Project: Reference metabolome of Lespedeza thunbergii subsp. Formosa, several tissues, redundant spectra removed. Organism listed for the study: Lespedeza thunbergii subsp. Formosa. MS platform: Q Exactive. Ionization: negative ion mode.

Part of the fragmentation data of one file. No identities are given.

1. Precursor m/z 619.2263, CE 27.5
71.0127 100
425.1311 54
131.0343 40
89.0234 31
59.0127 26
101.0234 25
125.0237 23
133.0653 21
85.0284 20
113.0236 18
293.0885 18
73.0284 14
203.0561 13
323.0991 12
149.0450 11
87.0077 7
191.0554 7
96.9592 6
426.1342 5
365.1096 5
97.0283 5
221.0660 5
559.2050 4
69.0334 4

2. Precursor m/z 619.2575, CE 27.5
459.1833 100
619.2579 72
533.2209 71
518.1971 41
61.9872 22
416.1649 15
460.1859 14
473.1991 13
534.2202 11
519.2001 8
532.2124 6
587.2330 6
78.9579 4
474.2037 4
430.1797 4

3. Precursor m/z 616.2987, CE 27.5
198.0770 100
100.0758 97
230.1035 36
154.0868 32
96.9921 27
70.0287 16
114.0188 5
126.0916 5
199.0802 5

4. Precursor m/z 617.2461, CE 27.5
617.2460 100
59.0127 45
367.1252 32
113.0236 27
85.0285 20
71.0127 18
75.0076 14
249.0619 13
267.0727 13
117.0548 10
99.0078 9
96.9591 9
309.0832 8
89.0234 6
87.0077 6
72.9920 5
95.0129 4
57.0334 4
165.0191 4
195.0659 3
73.0283 3
101.0235 3
599.2373 3
175.0244 3
205.0711 3
349.1148 3
187.1129 3
161.0969 3
117.0186 2
559.2044 2
61.9872 2
368.1306 2
99.0444 2
103.0027 2
205.1234 2
225.0765 2

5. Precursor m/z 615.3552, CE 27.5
59.0127 100
133.0652 36
277.2178 5

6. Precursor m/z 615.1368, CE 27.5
243.0665 100
215.0712 59
287.0568 55
214.0635 27
165.0188 11
195.0661 8
244.0703 8
180.0424 7
225.0765 6
213.0556 6
567.2244 6
200.0477 5
288.0599 5
359.1512 5
174.0319 4

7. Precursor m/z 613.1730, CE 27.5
327.0882 100
491.1361 36
613.1740 35
269.0462 29
121.0288 28
255.0304 19
59.0126 15
299.0937 14
297.0416 13
270.0528 13
109.0285 12
585.1787 12
433.0932 10
257.0451 9
268.0389 9
328.0922 9
149.0237 8
283.0622 7
241.0503 7
61.9872 7
315.0883 7
256.0370 7
284.0689 7
253.0507 7
211.0399 7
123.0445 6
191.1075 6
271.0610 6
227.0350 5
419.1122 5
503.1371 5
418.0712 5
577.1592 5
312.0649 5
285.0771 4
138.0318 4

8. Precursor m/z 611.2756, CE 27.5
96.9591 100
78.9580 6

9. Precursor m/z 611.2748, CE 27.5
96.9591 100
78.9579 7
277.2178 4

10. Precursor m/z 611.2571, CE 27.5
611.2557 100
431.1929 75
59.0126 68
251.1291 62
207.1389 45
71.0127 37
89.0234 26
99.0442 25
101.0235 15
113.0236 11
449.2041 11
432.1967 8
189.1285 8
269.1399 8
85.0285 8
119.0339 7
209.1183 5
252.1325 4
302.0329 4
95.0127 3
72.9919 3

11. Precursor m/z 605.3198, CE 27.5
59.0127 100
501.3083 71
71.0127 33
113.0236 22
101.0235 19
519.3192 19
89.0234 13
85.0284 13
502.3123 11
73.0284 11
357.2659 11
161.0449 8
561.3300 7
339.2553 6
83.0129 5
119.0341 5
57.0334 5
520.3221 4
99.0078 4

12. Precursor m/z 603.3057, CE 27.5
96.9591 100
59.0127 7

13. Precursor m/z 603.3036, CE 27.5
88.9870 100
89.0233 41
60.9919 14
88.0030 8

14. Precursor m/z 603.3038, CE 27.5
89.0234 100
88.9870 98
60.9919 15
88.0030 12
277.2178 11
87.0078 8
59.0128 4

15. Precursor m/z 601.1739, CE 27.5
569.1462 100
528.1079 48
439.1772 46
283.0617 29
311.0571 27
214.0274 24
137.0238 22
570.1497 21
257.0829 20
271.0606 20
242.0226 19
61.9872 19
271.0268 18
230.0226 16
270.0172 15
229.0868 15
246.0168 13
231.0661 13
551.1359 13
239.0719 12
125.0238 12
201.0190 11
167.0347 11
243.0303 11
139.0393 11
59.0127 10
109.0286 10
255.0665 9
297.0770 9
601.1659 8
96.9591 8
313.0725 8
149.0241 7
227.0350 7
229.0139 7
440.1800 7

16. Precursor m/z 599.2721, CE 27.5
599.2724 100
96.9591 19
113.0235 17
59.0127 16
183.1022 15
85.0284 14
71.0127 14
75.0076 13
433.1726 12
139.1122 12
99.0078 9
72.9920 7
249.0621 6
69.0335 6
57.0334 6
87.0077 5
61.9872 5
95.0127 4
89.0234 4
359.1499 3
175.0247 3
88.9868 2
117.0183 2
115.0027 2
267.0726 2
73.0283 2
113.0598 2
101.0235 2
415.1625 1
83.0129 1
111.0804 1
103.0027 1
434.1760 1
129.0189 1
193.0358 1
209.1180 1

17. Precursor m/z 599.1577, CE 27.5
61.9872 100
599.1554 17
313.0725 9
59.0127 7
283.0622 7
257.0823 7
229.0871 6
285.0775 6
255.0665 5
571.1635 4
359.1503 4

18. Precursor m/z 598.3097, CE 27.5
61.9872 100

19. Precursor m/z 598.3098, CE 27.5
61.9872 100

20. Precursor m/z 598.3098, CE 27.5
61.9872 100
59.0126 5

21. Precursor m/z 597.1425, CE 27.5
597.1400 100
283.0617 93
214.0266 50
242.0223 50
61.9872 41
246.0171 30
59.0127 28
311.0572 22
312.0638 19
75.0076 19
556.1025 19
284.0684 18
243.0293 16
96.9592 16
202.0268 14
71.0126 12
241.0152 10
270.0182 10
213.0196 10
215.0331 9
579.1299 9
186.0318 9
89.0232 7
85.0284 7
271.0247 7
113.0233 6
101.0235 6
271.0612 6
256.0739 6
313.0709 6
241.0506 6
255.0666 6
88.9868 5
189.0197 5
73.0285 5
520.0804 5

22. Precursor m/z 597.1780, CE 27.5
597.1788 100
255.0301 40
311.0931 36
121.0287 27
285.0768 22
270.0536 21
281.0460 18
109.0286 18
254.0223 17
284.0699 16
475.1415 15
443.1188 12
582.1547 12
404.0902 11
269.0455 10
227.0349 9
123.0080 8
413.0671 8
296.0692 8
138.0316 8
297.0774 7
579.1668 7
445.0920 7
487.1431 6
256.0364 6
211.0401 6
267.0304 5
389.0682 5
374.0432 5
567.1320 5
282.0540 5
414.0769 5
444.1283 5
460.1169 4
301.1095 4
295.0613 4

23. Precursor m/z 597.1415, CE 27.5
256.0379 100
271.0616 60
285.0774 41
325.0722 39
297.0412 25
282.0174 24
270.0537 20
109.0286 17
269.0457 14
597.1398 13
311.0571 13
295.0248 11
299.0934 8
257.0411 7
281.0107 7
212.0471 7
255.0301 7
211.0396 6
284.0699 5
310.0480 5
227.0365 5
267.0295 4
272.0651 4
59.0126 4

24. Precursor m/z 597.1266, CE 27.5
597.1266 100
151.0032 25
178.9983 22
61.9872 15
417.0626 10
107.0130 9
406.0699 9
152.0111 8
434.0649 8
59.0126 8
435.0714 7
169.0138 5
63.0229 5
176.0112 5
389.0670 5
205.0141 5
65.0021 4
83.0127 4
124.0159 4
254.0590 4
253.0509 4
225.0562 4
407.0771 4
71.0127 3
193.0139 3
125.0241 2
177.0187 2
227.0354 2
378.0751 2
405.0629 2
135.0444 2
391.0471 2
416.0544 2
113.0235 2
365.0311 2
282.0536 2

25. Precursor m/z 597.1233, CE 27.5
175.0244 100
115.0029 42
87.0077 26
283.0617 20
71.0127 15
59.0126 13
61.9872 11
214.0270 10
242.0224 6
195.0296 6
125.0237 5
461.0888 5
479.0994 5
202.9983 4
75.0076 4
177.0187 4
246.0170 4

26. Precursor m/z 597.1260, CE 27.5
597.1262 100
151.0032 26
178.9982 19
61.9872 15
107.0130 10
417.0620 10
434.0649 10
435.0715 8
152.0111 8
406.0700 8
59.0126 7
389.0672 6
63.0228 5
205.0144 5
176.0112 4
253.0508 4
65.0021 4
83.0128 4
124.0159 4
407.0769 4
193.0138 4
169.0138 4
225.0560 3
254.0579 3
125.0239 3
378.0756 2
405.0646 2
416.0539 2
96.9592 2
177.0192 2
71.0127 2
255.0670 2
365.0316 2
227.0352 2
379.0434 2
227.0708 2

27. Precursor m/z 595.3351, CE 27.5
373.2602 100
59.0126 93
243.1967 29
313.2395 17
71.0127 12
374.2640 12
101.0235 11
113.0236 11
213.1860 10
199.1701 9
61.9872 9
185.1547 7
57.0334 6
85.0285 6
161.0452 5
73.0284 5
89.0233 5
83.0127 4
221.0663 4
295.2284 4
155.1439 4

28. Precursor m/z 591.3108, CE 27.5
69.6572 100
254.1566 16
50.8941 14
98.3262 13
100.3186 13
188.4807 13
60.2516 13
51.3712 12

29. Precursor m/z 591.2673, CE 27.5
531.2432 100
59.0126 80
71.0127 71
101.0234 56
85.0284 36
161.0450 31
113.0236 30
369.1910 24
73.0284 23
532.2485 18
61.9871 17
89.0234 16
83.0127 13
99.0078 11
96.9591 10
223.1346 9
57.0334 7
88.9870 7
87.0077 6
95.0128 6
122.0240 6
143.0341 6
119.0341 6
399.2380 5
55.0177 5
72.9919 5
75.0076 5
487.3271 5
149.0450 4
131.0343 4
369.2304 4

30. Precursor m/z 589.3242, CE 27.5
293.2131 100
61.9871 39
253.0936 36
59.0126 33
71.0127 12
275.2020 11
294.2172 10
96.9594 9
101.0237 8
171.1017 7
89.0232 6
492.2287 6
195.1393 5
254.0992 5
447.1382 5
406.0156 5
73.0283 4
53.9052 4
121.1015 4

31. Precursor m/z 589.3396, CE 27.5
59.0127 100
277.2176 9

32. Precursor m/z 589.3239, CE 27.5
75.0076 100

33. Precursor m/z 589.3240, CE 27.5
75.0077 100

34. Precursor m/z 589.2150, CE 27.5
71.0127 100
59.0126 73
89.0234 71
455.1414 67
113.0236 66
85.0284 53
101.0235 48
133.0653 38
125.0238 34
293.0884 30
131.0343 25
161.0451 25
179.0558 25
99.0078 23
119.0342 22
149.0450 20
191.0559 19
143.0344 17
97.0285 11
73.0283 11
589.2140 8
83.0128 8
137.0238 8
95.0128 7
57.0334 7
353.1093 7
69.0335 7
87.0078 6
456.1450 6
72.9920 5

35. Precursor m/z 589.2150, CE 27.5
71.0127 100
101.0234 76
455.1414 72
59.0126 67
89.0234 53
119.0341 47
113.0235 42
125.0236 38
353.1096 37
133.0652 36
179.0557 35
233.0667 30
131.0343 29
85.0284 29
395.1201 22
221.0667 21
73.0284 21
161.0450 20
155.0344 19
251.0775 14
99.0078 14
143.0343 9
87.0077 8
137.0237 7
456.1449 7
83.0128 7
97.0285 7
197.0452 7
72.9920 6
293.0883 6
83.0240 6
95.0129 5
69.0335 4
275.0780 4
182.0213 4

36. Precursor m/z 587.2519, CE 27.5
165.0188 100
539.2299 85
195.0660 69
361.1664 58
180.0423 55
225.0769 42
59.0126 29
165.0553 27
137.0237 22
179.0347 21
121.0286 17
540.2333 14
179.0707 14
163.0396 12
175.0394 12
587.2533 11
61.9871 10
210.0533 9
415.1782 9
569.2409 8
551.2305 8
122.0370 8
96.9592 8
148.0162 7
347.1496 7
147.0448 7
109.0285 7
150.0319 7
346.1414 7
147.0081 6
164.0476 6
71.0128 6
362.1697 6
177.0192 5
85.0284 5
166.0236 5

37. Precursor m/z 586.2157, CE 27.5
61.9872 100

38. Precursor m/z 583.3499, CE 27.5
59.0126 100
277.2179 7

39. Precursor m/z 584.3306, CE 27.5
61.9872 100
422.0972 6
75.0077 5

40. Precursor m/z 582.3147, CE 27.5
61.9872 100
